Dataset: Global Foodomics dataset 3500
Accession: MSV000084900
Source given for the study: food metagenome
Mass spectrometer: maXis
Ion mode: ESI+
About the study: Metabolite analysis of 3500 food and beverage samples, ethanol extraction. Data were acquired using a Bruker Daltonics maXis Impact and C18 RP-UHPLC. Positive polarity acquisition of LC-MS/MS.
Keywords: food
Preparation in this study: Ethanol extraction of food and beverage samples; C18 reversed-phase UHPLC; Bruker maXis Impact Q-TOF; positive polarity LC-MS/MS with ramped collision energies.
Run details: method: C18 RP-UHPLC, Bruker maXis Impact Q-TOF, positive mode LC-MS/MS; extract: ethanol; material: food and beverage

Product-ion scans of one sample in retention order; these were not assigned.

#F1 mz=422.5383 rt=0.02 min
131.0000;999
149.0109;940
276.4827;223
288.4806;207
297.4888;231
308.4893;348
376.5190;369
393.9705;223

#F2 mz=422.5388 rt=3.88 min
98.9740;203
112.9911;212
131.0007;776
149.0109;999
167.0238;346
269.9351;157
279.0767;139

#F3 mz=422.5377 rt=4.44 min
130.9991;999
149.0110;524
167.0169;323
177.0556;199

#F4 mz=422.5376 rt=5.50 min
112.9878;283
130.9979;980
149.0113;999
167.0204;649
393.9680;237

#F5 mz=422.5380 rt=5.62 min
131.0011;999
149.0104;912
167.0214;456
393.9675;219

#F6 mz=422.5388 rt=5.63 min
131.0015;999
149.0112;835
167.0201;396
413.9786;291

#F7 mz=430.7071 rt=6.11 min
104.1059;221
124.9969;169
158.0391;365
167.0421;300
170.9946;348
179.0424;166
184.0719;668
189.0068;244
198.9654;225
219.0172;225
221.0547;409
230.0588;945
240.0992;951
258.0401;188
260.1508;171
269.1556;251
340.6823;192
349.6805;999
350.1797;350

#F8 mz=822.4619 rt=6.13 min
104.1067;165
124.9984;15
181.0227;12
184.0707;40
240.0991;28
258.1086;945
259.1122;94
260.1151;17
480.3450;999
481.3481;278
482.3537;44

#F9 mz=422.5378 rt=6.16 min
131.0006;991
149.0104;999
167.0242;391
297.4895;199
307.4942;321
308.4977;235
376.5153;254

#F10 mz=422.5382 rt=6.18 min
100.9909;187
131.0003;999
149.0123;377
167.0234;197

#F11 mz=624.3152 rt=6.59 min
112.0749;219
113.0782;14
131.0481;10
141.0688;18
161.0583;25
164.1056;46
169.0635;72
197.0587;42
199.0744;75
227.0690;574
228.0721;85
229.0780;10
312.1584;999
313.1617;203
314.1646;25
393.9707;10
475.9939;12
477.9884;21
540.0063;49
558.0162;20
622.0287;492

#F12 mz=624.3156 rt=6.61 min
112.0747;106
161.0584;12
164.1049;23
169.0628;34
197.0580;23
199.0733;38
227.0687;242
228.0721;30
312.1584;359
313.1611;80
314.1655;12
331.9503;12
393.9704;24
413.9756;14
415.9706;14
455.9865;20
475.9931;20
477.9886;40
540.0054;102
541.0064;11
558.0161;39
622.0288;999
